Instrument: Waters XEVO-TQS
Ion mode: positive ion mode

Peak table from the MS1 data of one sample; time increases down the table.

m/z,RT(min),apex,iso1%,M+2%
173.786,1.34,2.6e6,-,-
318.245,1.65,2.7e6,-,-
159.257,1.75,2.5e6,-,-
198.684,2.09,2.6e6,-,-
133.911,2.19,2.7e6,-,-
179.034,2.19,2.5e6,-,-
99.156,2.19,2.5e6,-,-
134.871,2.19,2.4e6,-,-
98.580,2.26,2.8e6,-,-
209.757,2.26,2.7e6,-,-
202.844,2.33,2.7e6,-,-
149.976,2.43,2.7e6,-,-
265.057,2.43,2.5e6,-,-
216.861,2.57,2.6e6,-,-
310.629,2.63,2.3e6,-,-
193.435,2.77,2.5e6,-,-
203.036,3.42,2.5e6,-,-
216.925,3.55,2.7e6,-,-
216.733,3.62,2.2e6,-,-
124.374,4.16,2.5e6,-,-
134.103,4.23,2.7e6,-,-
179.034,4.37,2.6e6,-,-
216.989,4.44,2.4e6,-,-
202.524,4.57,2.7e6,-,-
88.019,4.61,2.7e6,-,-
177.370,4.71,2.7e6,-,-
216.925,4.74,2.4e6,-,-
88.083,4.81,2.8e6,-,-
150.168,4.81,2.7e6,-,-
134.039,4.88,2.5e6,-,-
194.204,4.88,2.3e6,-,-
133.911,5.28,2.7e6,-,-
117.845,5.39,2.7e6,-,-
101.460,5.49,2.5e6,-,-
179.098,5.56,2.5e6,-,-
264.993,5.79,2.8e6,-,-
174.042,5.79,2.7e6,-,-
217.117,5.93,2.6e6,-,-
310.885,5.96,2.8e6,-,-
111.893,6.00,2.6e6,-,-
87.891,6.00,2.3e6,-,-
150.104,6.07,2.7e6,-,-
98.516,6.07,2.6e6,-,-
112.789,6.27,2.6e6,-,-
95.316,6.30,2.5e6,-,-
199.132,6.34,2.7e6,-,-
87.891,6.37,2.7e6,-,-
202.716,6.41,2.5e6,-,-
87.827,6.41,2.4e6,-,-
149.848,6.47,2.7e6,-,-
216.925,6.51,2.7e6,-,-
133.911,6.54,2.6e6,-,-
111.829,6.61,2.5e6,-,-
193.371,6.64,2.8e6,-,-
209.885,6.75,2.7e6,-,-
226.846,6.88,2.6e6,-,-
264.865,6.95,2.6e6,-,-
134.039,7.15,2.7e6,-,-
199.068,7.19,2.3e6,-,-
264.737,7.29,2.7e6,-,-
195.036,7.29,2.5e6,-,-
283.363,7.29,2.5e6,-,-
216.989,7.29,2.4e6,-,-
95.252,7.39,2.5e6,-,-
264.609,7.43,2.8e6,-,-
178.842,7.46,2.8e6,-,-
217.053,7.46,2.7e6,-,-
190.427,7.46,2.6e6,-,-
149.848,7.49,2.1e6,-,-
193.564,7.60,2.4e6,-,-
150.168,7.66,2.7e6,-,-
112.725,7.66,2.6e6,-,-
118.806,7.73,2.2e6,-,-
198.172,7.77,2.4e6,-,-
113.045,7.83,2.5e6,-,-
98.516,7.87,2.6e6,-,-
173.850,7.94,2.7e6,-,-
119.190,8.00,2.7e6,-,-
111.701,8.00,2.6e6,-,-
176.410,8.04,2.8e6,-,-
95.316,8.04,2.6e6,-,-
198.620,8.14,2.6e6,-,-
216.797,8.14,2.6e6,-,-
264.801,8.17,2.6e6,-,-
95.252,8.17,2.6e6,-,-
278.818,8.38,2.6e6,-,-
130.454,8.38,2.4e6,-,-
193.628,8.45,2.3e6,-,-
179.034,8.48,2.7e6,-,-
197.404,8.58,2.6e6,-,-
125.334,8.72,2.7e6,-,-
131.094,8.79,2.8e6,-,-
176.410,8.89,2.6e6,-,-
111.765,8.96,2.6e6,-,-
264.673,9.02,2.5e6,-,-
134.103,9.06,2.6e6,-,-
278.882,9.23,2.2e6,-,-
278.754,9.26,2.5e6,-,-
195.164,9.30,2.4e6,-,-
173.722,9.43,2.5e6,-,-
265.057,9.50,2.6e6,-,-
283.363,9.50,2.3e6,-,-
170.842,9.50,2.1e6,-,-
232.415,9.53,2.5e6,-,-
278.754,9.70,2.6e6,-,-
216.285,9.70,2.4e6,-,-
